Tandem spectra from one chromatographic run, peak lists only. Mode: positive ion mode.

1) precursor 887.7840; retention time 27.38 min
(98.9310 6); (184.0742 22); (272.1211 4); (324.2444 4); (337.3234 6); (363.1918 5); (601.5709 5); (633.5539 4); (827.7056 10); (887.7722 100)

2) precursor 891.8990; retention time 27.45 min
(268.3014 6); (338.3074 13); (341.2830 1); (341.3544 100); (341.4145 2); (605.6015 74); (891.8995 5)

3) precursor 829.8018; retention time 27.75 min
(523.7211 98); (546.5176 1); (569.8741 19); (570.6503 100); (571.2733 68); (572.4431 2); (600.5303 2); (811.8885 1); (812.8074 8)

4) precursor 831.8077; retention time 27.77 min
(225.2223 5); (226.2259 6); (272.2982 5); (273.3011 5); (523.4741 13); (524.4777 35); (525.4813 34); (570.5501 24); (571.5531 80); (572.5563 100)

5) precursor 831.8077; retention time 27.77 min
(523.5435 8); (524.5517 22); (525.5336 18); (569.8778 3); (570.6326 31); (571.6513 100); (572.6212 83); (575.5518 5); (813.8305 4); (814.8162 8)

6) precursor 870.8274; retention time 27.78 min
(293.1998 36); (371.4418 36); (552.5802 22); (588.4988 52); (597.5305 28); (600.7210 21); (614.8152 27); (824.7981 56); (851.7859 100); (862.5400 53)

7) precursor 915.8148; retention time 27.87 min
(587.5444 9); (604.6078 17); (628.7296 15); (629.6733 100); (633.6357 57); (659.6807 51); (830.9280 12); (855.6426 16); (897.1639 18); (898.8422 35)

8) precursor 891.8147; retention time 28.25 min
(268.3011 6); (338.3071 15); (341.3543 100); (359.0771 1); (497.0965 1); (518.8890 1); (531.8776 1); (605.6011 75); (854.8782 1)

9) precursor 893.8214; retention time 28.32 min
(338.3083 10); (340.3196 6); (341.3541 100); (342.3573 59); (343.3611 15); (593.5458 6); (594.5461 6); (605.6071 13); (606.6060 46); (607.6115 69)

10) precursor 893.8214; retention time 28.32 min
(341.3779 68); (342.3817 48); (592.6868 15); (593.6268 26); (594.6986 16); (604.5679 7); (605.6834 48); (606.6492 100); (607.6653 76); (876.9102 5)

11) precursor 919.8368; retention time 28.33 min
(589.6201 15); (605.5853 12); (613.5447 70); (615.5473 15); (627.6536 35); (633.6302 65); (635.6061 100); (637.5991 70); (649.5625 91); (663.6913 26)

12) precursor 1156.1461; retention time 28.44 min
(268.3016 10); (269.3050 2); (338.3074 25); (339.3106 7); (587.5911 1); (605.6017 100); (606.6048 72); (607.6082 2); (1156.1445 2)

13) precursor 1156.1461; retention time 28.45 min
(338.3875 14); (587.7053 2); (605.7054 100); (606.3553 49); (1138.1460 11)

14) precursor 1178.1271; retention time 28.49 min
(130.9038 5); (131.0153 4); (131.1266 1); (840.8296 1); (1160.1172 1); (1178.1283 100)

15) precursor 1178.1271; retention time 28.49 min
(841.0506 61); (1160.4030 81); (1161.4474 100)

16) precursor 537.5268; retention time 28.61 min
(127.0718 15); (141.0887 16); (155.1292 18); (169.2149 19); (225.1237 29); (263.2913 28); (281.2087 100); (282.2325 12); (297.3640 27); (519.8762 27)

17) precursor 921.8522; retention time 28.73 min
(341.3245 96); (563.5268 100); (603.6741 35); (621.8176 40); (635.8780 35); (637.5101 33); (639.6205 82); (653.5428 69); (665.6718 71); (679.6721 43)

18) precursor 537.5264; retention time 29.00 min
(99.0857 14); (113.0962 15); (127.1135 16); (141.1235 21); (155.1023 40); (169.1541 26); (225.2683 18); (239.2469 28); (281.1681 100); (297.3060 40)

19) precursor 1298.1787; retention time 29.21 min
(143.8322 59); (280.3011 60); (310.3680 61); (402.2660 61); (482.6815 67); (504.8514 64); (618.0755 62); (634.4736 60); (1236.5155 58); (1268.9092 100)

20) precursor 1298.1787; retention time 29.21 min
(1046.9604 15); (1210.1370 36); (1213.7568 16); (1264.2458 15); (1268.0363 12); (1270.0381 30); (1280.0781 100); (1281.0652 25); (1281.8971 29); (1289.9462 12)

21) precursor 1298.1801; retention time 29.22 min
(100.0328 88); (139.8253 98); (233.0799 95); (283.2295 91); (385.1407 94); (431.0186 90); (437.3187 94); (520.4078 100); (665.2785 96); (1000.0303 97)

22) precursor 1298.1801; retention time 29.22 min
(720.6417 20); (1043.9075 18); (1045.6721 20); (1125.9205 18); (1208.0959 16); (1237.8844 16); (1279.0953 100); (1280.0706 63); (1281.0769 78); (1282.3148 29)

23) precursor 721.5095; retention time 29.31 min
(184.0856 100); (338.2460 27); (601.2837 27); (636.6079 31); (639.4828 36); (661.4446 24); (663.1002 66); (677.7555 28); (702.6341 49); (703.6958 100)

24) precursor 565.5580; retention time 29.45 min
(113.0579 28); (127.1271 27); (169.1027 42); (183.2050 41); (239.2678 29); (253.2435 59); (281.2274 53); (291.3280 45); (297.3409 54); (309.3408 100)

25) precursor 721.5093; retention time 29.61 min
(184.0784 100); (397.3287 53); (467.5504 33); (483.9587 37); (584.5237 32); (653.7046 46); (659.7773 28); (661.6710 63); (663.5036 74); (703.7695 85)

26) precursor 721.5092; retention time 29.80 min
(184.1399 84); (397.2667 32); (505.4371 24); (638.6127 31); (639.3796 27); (653.2258 28); (661.6843 26); (663.5975 94); (702.9624 100); (703.7585 55)

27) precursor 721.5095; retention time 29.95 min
(183.9578 65); (397.3268 43); (465.2326 31); (636.3657 27); (639.2222 41); (653.2460 29); (661.5810 42); (663.4350 33); (702.5654 100); (703.6182 59)

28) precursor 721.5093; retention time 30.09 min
(183.9884 100); (353.3375 29); (581.1734 39); (595.4326 28); (639.4104 36); (653.2484 74); (660.9160 27); (663.4657 92); (702.9143 50); (703.7267 43)

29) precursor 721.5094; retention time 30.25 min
(184.1532 100); (397.3527 68); (595.2915 38); (636.4985 55); (639.0777 62); (653.0742 82); (661.4840 83); (663.5808 69); (702.7924 53); (703.7645 87)

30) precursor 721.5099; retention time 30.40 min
(184.0863 24); (397.2908 61); (571.4587 23); (575.0217 33); (581.4686 24); (623.5492 22); (636.1507 57); (639.2533 100); (663.5150 66); (703.6405 53)

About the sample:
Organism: Homo sapiens
Mass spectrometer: LTQ Orbitrap Velos
Strain: HEK293T
Time: 48 h
Material: cells
Treatment: viral protein orf9c plasmid
Title: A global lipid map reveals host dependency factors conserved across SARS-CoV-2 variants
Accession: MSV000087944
